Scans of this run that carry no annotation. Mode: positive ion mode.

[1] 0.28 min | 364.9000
BEGIN PEAKS
58.0567: 22
70.0657: 125
83.9114: 27
84.0812: 48
124.9375: 34
129.1027: 30
142.9480: 43
147.1119: 29
156.8863: 109
169.9856: 35
174.8969: 43
180.9039: 40
196.8784: 162
201.9335: 999
201.9633: 36
216.9845: 34
217.9376: 41
246.0286: 30
252.3175: 29
267.0587: 130
END PEAKS

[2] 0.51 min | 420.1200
BEGIN PEAKS
86.0966: 127
88.0688: 31
99.9376: 31
139.0842: 151
290.0595: 46
332.0829: 48
333.0917: 151
359.1071: 56
375.1023: 152
405.4938: 36
420.1229: 999
END PEAKS

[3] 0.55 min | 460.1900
BEGIN PEAKS
63.0372: 27
66.0813: 25
152.0568: 38
178.1843: 28
180.0877: 999
181.0912: 134
194.1031: 149
236.1104: 29
313.1400: 778
314.1428: 61
331.1510: 189
368.1158: 28
416.8333: 31
426.4505: 28
END PEAKS

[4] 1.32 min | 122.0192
BEGIN PEAKS
57.0754: 6
60.9868: 16
62.9294: 43
78.9972: 47
79.0179: 11
80.0495: 37
84.9596: 89
85.9328: 10
88.0230: 7
96.0450: 7
97.0075: 272
99.0032: 49
104.0085: 14
108.8847: 8
110.0524: 7
116.9660: 18
122.0191: 999
END PEAKS

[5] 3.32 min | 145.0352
BEGIN PEAKS
62.9294: 66
78.9972: 30
84.9597: 103
97.0075: 84
102.9702: 22
103.9554: 39
104.0087: 29
120.9648: 46
121.9661: 312
122.0191: 999
122.9645: 22
126.9552: 38
145.0352: 27
END PEAKS

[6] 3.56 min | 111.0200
BEGIN PEAKS
55.9348: 117
69.9342: 353
70.9420: 393
70.9581: 945
72.9372: 21
77.9989: 83
87.0040: 356
88.0042: 999
88.9525: 145
88.9684: 340
89.0018: 173
90.9477: 26
93.0701: 24
96.0094: 24
97.0094: 402
106.0148: 21
106.9789: 22
END PEAKS

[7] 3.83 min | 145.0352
BEGIN PEAKS
62.9294: 63
78.9971: 25
84.9597: 103
97.0076: 85
103.9555: 41
104.0085: 26
120.9646: 42
121.9660: 327
122.0191: 999
126.9552: 21
145.0351: 21
END PEAKS

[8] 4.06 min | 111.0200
BEGIN PEAKS
55.9348: 128
68.9628: 26
69.9342: 371
70.9421: 362
70.9581: 931
72.9376: 33
77.9992: 34
87.0040: 522
88.0042: 999
88.9526: 95
88.9685: 279
89.0019: 185
90.9480: 36
96.0096: 32
97.0094: 490
98.0074: 22
END PEAKS

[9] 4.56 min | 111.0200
BEGIN PEAKS
55.9348: 135
67.0547: 23
68.9628: 28
69.9341: 264
70.9420: 376
70.9581: 901
71.9297: 25
72.9374: 29
77.9990: 104
83.0604: 47
87.0040: 705
88.0042: 999
88.9524: 113
88.9684: 335
89.0020: 122
90.9478: 32
96.0094: 48
97.0095: 446
98.0072: 46
END PEAKS

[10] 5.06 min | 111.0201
BEGIN PEAKS
55.9348: 34
69.9343: 66
70.9421: 239
70.9581: 228
72.9374: 31
77.9988: 102
87.0040: 999
88.0042: 407
88.9523: 95
88.9683: 73
89.0019: 70
96.0093: 87
97.0094: 198
98.0072: 36
END PEAKS

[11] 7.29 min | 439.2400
BEGIN PEAKS
76.0284: 34
99.0442: 54
106.0995: 32
174.7849: 39
221.0216: 36
319.1937: 999
320.1979: 64
337.2051: 875
338.2074: 142
360.2205: 37
393.2324: 200
END PEAKS

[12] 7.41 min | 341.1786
BEGIN PEAKS
57.0703: 128
71.0857: 119
76.0395: 114
81.0702: 56
95.0854: 92
152.9967: 56
189.1942: 54
341.1780: 999
END PEAKS

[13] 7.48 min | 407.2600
BEGIN PEAKS
71.0590: 51
112.9998: 352
169.0262: 999
173.0110: 73
272.7592: 61
301.1453: 551
302.1488: 247
303.1458: 415
319.1563: 327
320.1602: 146
321.1563: 266
390.4102: 71
END PEAKS

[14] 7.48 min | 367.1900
BEGIN PEAKS
116.9718: 354
116.9843: 247
131.0000: 204
140.0001: 154
143.0002: 69
145.0156: 191
157.0157: 185
158.9949: 380
159.0305: 58
169.0523: 73
170.9949: 161
173.0103: 449
174.9897: 707
177.0056: 358
181.0524: 187
185.0111: 72
187.0269: 153
189.0050: 652
191.0209: 174
203.0220: 96
285.1363: 211
302.1490: 166
303.1464: 999
304.1494: 56
320.1607: 79
321.1567: 645
326.1623: 97
339.1665: 190
END PEAKS

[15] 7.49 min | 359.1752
BEGIN PEAKS
53.0198: 60
53.9498: 52
241.8228: 72
317.1784: 999
318.1802: 504
335.1878: 302
336.1953: 82
END PEAKS

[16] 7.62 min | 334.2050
BEGIN PEAKS
56.9653: 36
293.1778: 439
294.1820: 29
311.1887: 999
312.1930: 58
329.1980: 105
END PEAKS

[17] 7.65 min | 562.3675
BEGIN PEAKS
55.9349: 719
71.9295: 288
72.9373: 525
73.9258: 66
83.0852: 65
90.9475: 519
113.9758: 78
125.9606: 88
127.1446: 67
129.9712: 87
131.9865: 148
151.9767: 321
237.0582: 90
238.0658: 141
251.0729: 298
252.0798: 102
255.0667: 136
256.0744: 301
269.0828: 127
270.0901: 113
304.1131: 126
306.1262: 279
308.1424: 999
309.1459: 86
312.2802: 73
326.1531: 125
550.2256: 72
END PEAKS

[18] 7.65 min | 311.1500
BEGIN PEAKS
85.0653: 34
116.9842: 85
123.1170: 47
131.0001: 362
140.9843: 87
143.0001: 243
145.0157: 79
153.0211: 65
157.0157: 81
167.0362: 35
170.9948: 225
174.9898: 606
185.0105: 400
189.0051: 999
191.0006: 71
195.0673: 63
199.0266: 205
203.0209: 436
207.0681: 48
209.0832: 51
240.0555: 50
293.1790: 67
309.1352: 139
END PEAKS

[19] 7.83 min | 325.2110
BEGIN PEAKS
226.2710: 9
234.9097: 10
239.2634: 8
261.8940: 12
325.2110: 999
END PEAKS

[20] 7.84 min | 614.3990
BEGIN PEAKS
54.0225: 23
55.9348: 173
71.9295: 54
72.9373: 57
90.9476: 154
108.9578: 28
113.9767: 41
125.9605: 28
133.9656: 47
144.9588: 33
151.9767: 41
183.9815: 37
237.0561: 39
238.0636: 44
263.0721: 32
269.0804: 33
275.0721: 111
277.0885: 120
278.0958: 114
281.0845: 28
289.0883: 43
291.1019: 38
295.0987: 109
330.1288: 43
332.1425: 122
334.1585: 999
335.1628: 151
END PEAKS

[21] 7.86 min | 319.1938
BEGIN PEAKS
56.9652: 37
62.0098: 17
62.0453: 16
77.0160: 15
85.8928: 17
96.9152: 15
170.1206: 17
206.8465: 15
214.7578: 18
246.7768: 17
319.1939: 999
END PEAKS

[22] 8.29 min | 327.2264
BEGIN PEAKS
64.0079: 60
263.8912: 107
285.2960: 108
327.2262: 999
END PEAKS

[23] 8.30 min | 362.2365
BEGIN PEAKS
56.9651: 50
265.9547: 53
301.1453: 55
321.2094: 702
322.2137: 111
339.2203: 999
357.2321: 71
END PEAKS

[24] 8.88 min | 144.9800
BEGIN PEAKS
62.9294: 196
103.9554: 121
121.9660: 999
144.9820: 41
END PEAKS

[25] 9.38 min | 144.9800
BEGIN PEAKS
62.9294: 195
103.9555: 123
121.9660: 999
144.9821: 43
END PEAKS

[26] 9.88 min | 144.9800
BEGIN PEAKS
62.9294: 229
103.9555: 138
121.9661: 999
144.9821: 41
END PEAKS

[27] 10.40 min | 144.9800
BEGIN PEAKS
62.9294: 200
103.9556: 113
121.9661: 999
144.9822: 46
END PEAKS

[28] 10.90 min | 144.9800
BEGIN PEAKS
62.9294: 206
103.9555: 111
121.9661: 999
144.9821: 47
END PEAKS

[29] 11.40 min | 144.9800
BEGIN PEAKS
62.9294: 188
103.9555: 118
121.9661: 999
144.9822: 41
END PEAKS

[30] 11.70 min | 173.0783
BEGIN PEAKS
91.9074: 52
173.0782: 999
END PEAKS

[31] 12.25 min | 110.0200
BEGIN PEAKS
68.9627: 44
69.9342: 128
70.9420: 28
72.9372: 46
77.9988: 151
87.0040: 999
88.0041: 64
90.9476: 33
96.0092: 81
97.0093: 32
END PEAKS

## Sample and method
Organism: Mus musculus
Instrument: Q Exactive
Study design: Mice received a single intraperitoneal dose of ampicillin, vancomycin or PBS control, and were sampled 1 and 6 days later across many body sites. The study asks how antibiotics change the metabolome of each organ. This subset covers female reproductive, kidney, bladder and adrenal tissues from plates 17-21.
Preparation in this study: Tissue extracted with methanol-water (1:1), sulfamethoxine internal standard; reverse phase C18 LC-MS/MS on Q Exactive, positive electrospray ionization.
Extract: methanol-water (1:1)
Method: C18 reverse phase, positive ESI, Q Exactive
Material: kidney
Sex: female
Data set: ABX 3D Mouse Plates 17-21
Accession: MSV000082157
